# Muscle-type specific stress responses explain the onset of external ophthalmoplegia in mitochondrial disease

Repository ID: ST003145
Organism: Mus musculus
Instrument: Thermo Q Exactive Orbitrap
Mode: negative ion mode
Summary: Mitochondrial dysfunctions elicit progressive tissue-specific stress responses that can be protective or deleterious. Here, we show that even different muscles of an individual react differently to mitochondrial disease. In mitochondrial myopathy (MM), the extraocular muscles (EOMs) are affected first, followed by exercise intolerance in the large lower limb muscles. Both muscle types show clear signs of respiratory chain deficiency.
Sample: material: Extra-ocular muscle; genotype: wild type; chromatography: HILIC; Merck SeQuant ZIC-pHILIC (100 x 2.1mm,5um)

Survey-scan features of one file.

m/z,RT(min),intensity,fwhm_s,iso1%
180.952,12.15,1.8e6,25,-
300.885,12.15,1.0e6,16,-
220.900,12.15,9.5e5,20,-
160.962,12.15,6.5e5,12,-
344.875,12.15,4.2e5,16,-
358.869,12.15,3.4e5,14,-
75.009,12.15,2.9e5,64,-
503.162,12.17,1.2e6,21,-
202.934,12.17,9.2e5,30,-
166.054,12.17,2.2e5,23,-
59.025,12.17,1.9e5,11,-
238.910,12.19,1.3e6,19,-
378.981,12.19,3.4e5,13,-
352.862,12.19,3.3e5,15,-
87.045,12.19,2.5e5,18,-
425.081,12.19,2.2e5,7,-
91.649,12.19,2.0e5,35,-
216.928,12.21,2.4e6,20,-
260.892,12.21,1.8e6,21,-
198.918,12.21,6.3e5,18,-
198.937,12.21,4.9e5,13,-
406.849,12.21,4.4e5,21,-
402.833,12.21,3.6e5,14,-
78.959,12.23,2.7e6,12,-
308.898,12.23,9.2e5,26,-
472.821,12.23,4.9e5,19,-
162.956,12.23,2.9e5,7,-
330.880,12.25,1.6e6,26,-
366.857,12.25,7.1e5,18,-
268.924,12.25,5.9e5,13,-
304.901,12.25,3.0e5,33,-
122.965,12.25,2.8e5,32,-
73.030,12.25,2.1e5,14,-
264.908,12.27,3.1e6,27,-
135.030,12.29,4.0e5,18,-
59.985,12.29,3.2e5,75,-
96.989,12.29,3.0e5,28,-
80.975,12.29,2.3e5,9,-
370.873,12.31,1.2e6,27,-
124.002,12.31,1.0e6,54,-
